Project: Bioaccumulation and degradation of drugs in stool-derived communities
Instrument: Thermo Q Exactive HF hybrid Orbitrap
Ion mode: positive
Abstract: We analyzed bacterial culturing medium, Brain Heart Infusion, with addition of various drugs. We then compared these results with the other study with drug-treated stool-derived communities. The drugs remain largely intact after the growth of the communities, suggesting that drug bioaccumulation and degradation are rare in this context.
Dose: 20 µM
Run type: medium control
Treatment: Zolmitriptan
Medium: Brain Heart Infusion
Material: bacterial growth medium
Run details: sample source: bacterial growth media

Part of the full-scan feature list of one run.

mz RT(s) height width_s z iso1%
271.1659 97 8.4e5 11 - -
155.1179 97 7.2e5 6 - -
250.1288 97 4.6e5 7 - -
60.7838 97 4.5e5 6 - -
273.1598 97 3.9e5 5 - -
141.1023 97 2.8e6 6 1 9
507.2430 97 1.1e6 5 1 35
343.0589 97 8.8e5 6 - -
284.1606 97 8.3e5 6 - -
539.1801 97 7.0e5 5 - -
275.1602 97 6.9e5 9 - -
592.2949 97 3.5e5 5 - -
140.0819 98 1.9e6 5 - -
374.1746 98 8.9e5 5 - -
232.1446 98 8.0e5 7 - -
364.2232 98 6.2e5 5 - -
60.7829 98 6.0e5 7 - -
360.2130 98 5.9e5 9 - -
384.0856 98 5.5e5 5 - -
223.1159 98 5.4e5 6 - -
287.0698 98 4.7e5 6 - -
188.1646 98 4.5e5 8 - -
383.1677 98 3.8e5 5 - -
331.2243 98 3.7e5 5 - -
110.0203 98 2.8e6 11 - -
315.1451 98 1.3e6 5 - -
165.1024 98 1.3e6 6 - -
338.0799 98 1.3e6 5 - -
213.1234 98 1.1e6 25 - -
277.0133 98 1.1e6 5 - -
119.0354 98 9.3e5 6 - -
235.9867 98 7.4e5 4 - -
376.1869 98 6.7e5 5 - -
379.1067 98 4.9e5 4 - -
538.3239 98 4.7e5 5 - -
117.0661 98 4.3e5 5 - -
328.9158 98 4.1e5 14 - -
315.1705 98 3.6e5 3 - -
195.1129 98 2.1e6 4 1 12
158.0925 98 5.3e5 4 - -
103.0546 98 5.0e5 7 - -
536.3080 98 4.5e5 7 - -
457.2661 98 4.4e5 17 - -
146.0965 98 3.4e5 5 - -
428.2144 99 9.4e5 3 - -
115.0868 99 6.7e5 4 - -
136.5077 99 6.0e5 2 - -
135.6181 99 5.4e5 2 - -
222.1126 99 3.8e6 6 - -
354.1343 99 3.2e6 3 1 18
118.0654 99 2.5e6 19 - -
227.1502 99 1.2e6 5 - -
340.1691 99 8.5e5 2 - -
116.1072 99 5.4e5 8 - -
302.1712 99 4.0e5 13 - -
352.1728 99 4.0e5 4 - -
179.1179 100 1.0e6 7 - -
285.1441 100 6.5e5 3 - -
99.0556 100 4.8e5 3 - -
186.0873 100 4.8e6 4 - -
97.0764 100 3.3e6 5 - -
229.1183 100 2.3e6 6 1 12
155.0815 100 2.3e6 5 - -
169.0608 100 2.2e6 4 - -
258.1351 100 1.6e6 2 - -
241.0618 100 1.2e6 3 - -
217.1184 100 1.2e6 10 - -
171.1128 100 7.8e5 5 - -
267.1704 100 7.1e5 8 - -
281.0335 100 7.0e5 4 - -
541.1232 100 6.1e5 3 - -
257.1497 100 4.5e5 5 - -
147.1128 100 4.3e5 5 - -
381.0492 100 4.0e5 3 - -
74.0969 101 3.7e6 13 - -
111.0556 101 2.8e6 16 - -
379.1725 101 2.1e6 2 1 19
113.0348 101 2.0e6 4 - -
128.0820 101 1.1e6 4 - -
113.1075 101 9.4e5 7 - -
227.1390 101 8.1e5 7 - -
170.0926 101 7.2e5 4 - -
154.1057 101 7.1e5 7 - -
216.1019 101 6.6e5 2 - -
189.1135 101 5.5e5 6 - -
543.0659 101 5.1e5 2 - -
253.1548 101 4.9e5 5 - -
139.9634 101 4.1e5 11 - -
484.0765 101 3.8e5 3 - -
148.0870 101 3.4e5 7 - -
273.0843 101 4.3e6 2 - -
295.0664 101 1.7e6 2 - -
345.0016 101 1.5e6 3 - -
175.0017 101 1.0e6 3 - -
245.0768 101 7.7e5 4 - -
175.1190 101 6.1e5 6 - -
130.1592 101 4.8e5 7 - -
322.1259 101 4.0e5 2 - -
119.0687 101 3.7e5 7 - -
138.0429 101 2.7e6 4 - -
278.1135 101 2.7e6 4 - -
146.0713 101 2.6e6 5 - -
102.1029 101 2.3e6 4 - -
288.2548 101 2.3e6 4 - -
284.1394 101 1.7e6 5 - -
236.9706 101 1.3e6 3 - -
277.9973 101 1.1e6 2 - -
225.1597 101 1.0e6 5 - -
211.1441 101 1.0e6 10 - -
340.0229 101 6.4e5 3 - -
260.1857 101 4.8e5 2 - -
185.1285 101 3.9e5 3 - -
287.1621 101 3.4e5 2 - -
118.1228 102 1.5e6 4 - -
486.1764 102 9.4e5 2 - -
259.0786 102 4.3e5 3 - -
120.0558 102 2.4e6 4 - -
302.1136 102 7.1e5 4 - -
96.0447 102 4.4e5 5 - -
136.0217 102 4.1e5 3 - -
207.1129 102 4.1e5 6 - -
458.0622 103 9.6e5 2 - -
163.0866 103 5.5e5 4 - -
566.0933 103 5.0e5 2 - -
213.1347 103 4.3e5 2 - -
134.0714 103 3.9e5 3 - -
136.0757 103 1.0e6 4 - -
144.0809 103 1.0e6 5 - -
67.2762 103 6.7e5 3 - -
274.2739 103 6.5e5 5 - -
67.2771 103 5.5e5 3 - -
145.0608 103 5.3e5 2 - -
279.1170 103 5.2e5 4 - -
152.0706 103 3.8e5 2 - -
67.0252 103 4.4e6 5 - -
128.1071 103 2.5e6 5 - -
589.1196 103 1.4e6 4 - -
291.1794 103 1.4e6 5 - -
254.1236 103 1.3e6 6 - -
296.0331 103 8.9e5 7 - -
69.4658 103 5.7e5 3 - -
250.1047 104 4.2e6 2 - -
289.5460 104 1.9e6 5 - -
213.0870 104 1.4e6 3 - -
467.1999 104 9.2e5 3 - -
89.5072 104 6.4e5 10 - -
110.0203 104 4.2e6 14 - -
286.8049 104 1.8e6 4 - -
269.1011 104 4.6e6 5 - -
223.1441 104 4.2e6 4 1 18
243.1127 104 3.1e6 5 - -
67.0264 104 3.0e6 5 - -
72.2926 104 2.8e6 5 - -
363.0497 104 2.2e6 6 - -
72.2939 104 1.9e6 5 - -
522.1031 104 1.8e6 4 - -
160.1081 104 1.7e6 5 - -
156.0818 104 1.7e6 5 - -
245.1286 104 9.2e5 4 - -
202.1228 104 5.3e5 3 - -
270.1095 105 3.9e6 5 - -
368.0288 105 3.1e6 6 - -
182.0965 105 1.7e6 5 - -
100.1124 105 1.5e6 6 - -
313.1436 105 1.0e6 103 - -
195.1605 105 1.0e6 4 - -
180.1018 105 5.3e5 5 - -
381.1631 105 3.6e6 4 1 24
98.5123 106 2.8e6 11 - -
116.1435 106 2.5e6 13 - -
229.0972 106 1.3e6 5 - -
201.0871 106 1.1e6 4 - -
141.0006 106 1.0e6 25 - -
92.0373 106 5.8e5 11 - -
100.0873 106 5.3e5 2 - -
230.1440 106 3.0e6 3 - -
435.0821 106 1.8e6 3 - -
440.1088 106 1.5e6 2 - -
158.0271 106 1.3e6 29 - -
269.1858 106 1.1e6 5 - -
261.1446 106 1.1e6 6 - -
164.1363 106 8.6e5 91 - -
327.0498 106 8.6e5 3 - -
124.0758 106 8.1e5 4 - -
136.0482 106 1.2e6 4 - -
113.7258 106 1.1e6 3 - -
255.0175 106 1.0e6 3 - -
127.0868 106 8.8e5 3 - -
139.1231 107 9.5e5 6 - -
171.1492 107 7.5e5 28 - -
141.1022 107 6.5e5 2 - -
246.1698 107 5.5e5 2 - -
89.0424 107 3.9e6 3 - -
106.0688 107 3.5e6 3 - -
102.0916 107 3.4e6 5 - -
104.4054 107 3.1e6 4 - -
103.8103 107 3.0e6 4 - -
312.1918 107 2.3e6 4 - -
292.1292 107 1.5e6 3 - -
103.8085 108 1.1e6 4 - -
170.1290 108 6.6e5 4 - -
79.0230 108 5.2e5 3 - -
188.1281 108 3.7e6 7 - -
104.4075 108 1.1e6 4 - -
81.0339 109 2.8e6 4 - -
60.0814 109 1.6e6 4 - -
207.2067 109 4.0e6 2 - -
247.1190 109 8.8e5 4 - -
148.1140 109 6.5e5 4 - -
164.0568 109 4.8e5 3 - -
112.0871 110 9.1e5 4 - -
97.9691 110 8.6e5 9 - -
289.0118 110 6.2e5 3 - -
147.1128 110 5.9e5 10 - -
61.0402 110 1.6e6 13 - -
273.1445 110 6.4e5 3 - -
224.0117 110 5.4e5 6 - -
146.9803 110 5.4e5 5 - -
201.0873 110 5.0e5 3 - -
251.1754 110 2.2e6 2 - -
187.0866 110 7.2e5 2 - -
181.9883 110 5.9e5 23 - -
247.1078 110 4.7e5 7 - -
139.9879 110 4.3e5 3 - -
72.0813 111 4.4e6 3 - -
156.1020 111 1.2e6 2 - -
769.3525 111 4.0e5 2 - -
85.0764 111 3.8e6 3 - -
214.1186 111 2.9e6 3 - -
186.0761 111 2.9e6 3 1 8
180.1019 111 2.2e6 2 - -
747.3715 111 2.1e6 5 1 47
285.1596 111 1.8e6 2 - -
208.1809 111 1.3e6 3 - -
463.2339 111 1.2e6 2 1 22
221.1286 111 7.2e5 5 - -
170.0923 111 6.9e5 2 - -
124.0758 111 6.8e5 2 - -
217.0641 111 5.7e5 3 - -
328.9154 111 5.6e5 6 - -
213.1597 111 5.4e5 1 - -
206.1025 111 5.2e5 7 - -
123.0918 111 5.1e5 6 - -
267.1706 111 5.0e5 4 - -
175.1193 111 4.8e5 9 - -
212.0917 111 4.8e5 4 - -
609.3606 111 4.8e5 2 - -
235.1441 111 4.3e5 2 - -
279.1594 111 3.9e5 2 - -
390.1759 112 8.2e5 3 - -
156.0768 112 4.6e6 3 - -
487.2763 112 5.4e5 5 - -
171.1128 112 3.7e5 3 - -
153.1023 112 4.2e6 12 1 9
230.1023 112 4.1e6 4 1 10
197.1285 112 3.2e6 3 1 9
158.0925 112 1.8e6 3 - -
168.1019 112 1.7e6 3 - -
313.2121 112 5.5e5 3 - -
198.1124 112 5.0e5 4 - -
248.1128 112 3.4e5 5 - -
151.0754 113 2.3e6 3 - -
624.2461 113 4.2e5 5 - -
90.0553 113 3.3e6 10 - -
86.0604 113 8.5e5 7 - -
220.1081 113 5.9e5 2 - -
243.1451 113 4.9e5 4 - -
264.1132 114 1.2e6 2 - -
176.0918 114 1.1e6 5 - -
261.1234 114 1.0e6 3 - -
378.2391 114 1.0e6 5 - -
310.2126 114 8.5e5 2 - -
293.1133 114 7.1e5 3 - -
130.0865 114 5.8e5 17 - -
328.1868 114 4.0e5 4 - -
651.3708 114 3.8e5 4 - -
244.2020 114 3.6e5 2 - -
269.1860 114 3.9e6 6 1 17
505.2296 114 2.4e6 2 1 26
237.1598 114 1.5e6 4 - -
271.1439 114 1.2e6 3 - -
155.0815 114 1.2e6 3 - -
542.2824 114 1.1e6 2 1 25
231.1339 114 1.0e6 9 - -
182.0812 114 9.8e5 5 - -
489.3075 114 9.1e5 3 1 28
329.0431 114 8.9e5 5 - -
568.2978 114 8.6e5 3 1 37
126.0551 114 8.1e5 17 - -
305.1497 114 7.8e5 3 - -
286.1551 114 7.7e5 2 - -
382.1835 114 7.6e5 3 - -
347.1967 114 7.1e5 3 - -
399.2239 114 7.1e5 7 - -
144.1019 114 6.2e5 12 - -
219.1128 114 5.8e5 6 - -
413.2396 114 5.6e5 5 - -
590.2837 114 5.3e5 3 1 32
307.1440 114 5.0e5 3 - -
149.0234 114 4.8e5 24 - -
331.1976 114 4.7e5 3 - -
265.1180 114 4.3e5 6 - -
343.1289 114 4.2e5 2 - -
327.0082 114 4.2e5 24 - -
126.0776 114 4.1e5 3 - -
225.1597 114 4.1e5 7 - -
372.2244 114 4.1e5 3 - -
325.1869 114 3.9e5 2 - -
521.2242 114 3.8e5 2 - -
180.1131 114 3.7e5 4 - -
196.1081 114 3.6e5 6 - -
316.1868 114 3.6e5 3 - -
335.1714 114 3.4e5 3 - -
136.0758 114 3.3e5 5 - -
275.1026 115 1.3e6 3 1 17
324.0641 115 1.3e6 5 1 20
479.2116 115 1.2e6 3 1 25
586.3815 115 8.4e5 2 1 39
520.2406 115 8.0e5 2 - -
211.1077 115 7.5e5 5 - -
398.2399 115 7.0e5 5 - -
324.1290 115 6.8e5 3 - -
416.3231 115 6.4e5 3 1 33
127.0867 115 6.4e5 3 - -
230.1156 115 5.9e5 4 - -
140.1071 115 5.7e5 3 - -
261.1445 115 4.7e5 5 - -
503.2533 115 4.5e5 3 - -
372.2128 115 4.3e5 5 - -
251.1005 115 4.2e5 3 - -
234.1336 115 4.0e5 5 - -
232.1543 115 2.1e6 3 1 14
324.2031 115 1.8e6 3 1 13
270.1449 115 1.0e6 4 - -
501.2711 115 1.0e6 2 1 25
110.0603 115 5.6e5 3 - -
370.0698 115 5.2e5 6 - -
312.1303 115 5.1e5 2 - -
511.1489 115 5.0e5 4 - -
224.1282 115 4.7e5 6 - -
431.2656 115 4.4e5 3 - -
239.1501 115 4.3e5 3 - -
346.1973 115 3.4e5 5 - -
120.0810 115 2.3e6 5 1 11
190.1074 115 2.2e6 9 - -
153.0407 115 2.1e6 3 - -
507.2818 115 1.9e6 3 1 25
264.1343 115 1.8e6 5 1 15
169.2571 115 1.1e6 2 - -
455.3231 115 9.5e5 3 1 28
133.0721 115 8.0e5 2 - -
68.1300 115 7.7e5 3 - -
66.1159 115 7.4e5 3 - -
266.1864 115 7.0e5 3 - -
113.0711 115 6.4e5 3 - -
196.1445 115 5.3e5 3 - -
212.1030 115 4.4e5 7 - -
84.1263 115 4.4e5 2 - -
354.1660 115 3.6e5 6 - -
365.1821 116 3.9e6 3 1 17
427.2189 116 2.0e6 4 1 20
206.0846 116 2.0e6 3 - -
134.0714 116 1.9e6 3 - -
128.1071 116 1.9e6 4 - -
479.2616 116 1.2e6 2 1 20
287.1713 116 1.2e6 4 - -
203.0485 116 9.3e5 5 - -
366.2020 116 7.8e5 3 - -
406.1975 116 7.2e5 2 - -
114.0552 116 6.6e5 6 - -
275.1390 116 6.4e5 4 - -
141.0659 116 6.2e5 5 - -
269.1318 116 5.2e5 2 - -
91.0546 116 4.9e5 6 - -
641.3293 116 4.8e5 4 - -
449.2008 116 4.5e5 3 - -
188.1393 116 4.5e5 3 - -
103.0545 116 4.3e5 4 - -
100.1124 116 4.3e5 8 - -
84.0451 116 4.2e5 9 - -
216.1231 116 3.8e5 3 - -
337.2236 116 3.8e5 3 - -
202.1802 116 3.7e5 2 - -
339.1665 116 3.3e5 5 - -
222.1714 116 3.5e6 3 1 11
473.2764 116 3.3e6 3 1 30
203.1027 116 2.7e6 5 1 12
544.2405 116 1.9e6 3 1 30
205.0642 116 1.7e6 3 1 11
252.1473 116 7.3e5 2 - -
322.1873 116 5.4e5 2 - -
573.3035 116 5.2e5 3 - -
251.1351 116 4.5e5 2 - -
146.1288 116 4.3e5 3 - -
228.1343 116 4.1e5 5 - -
158.1540 116 4.0e5 14 - -
302.1711 116 3.4e5 5 - -
138.0914 117 4.1e6 3 1 8
295.1289 117 8.6e5 4 1 18
223.1441 117 7.2e5 4 - -
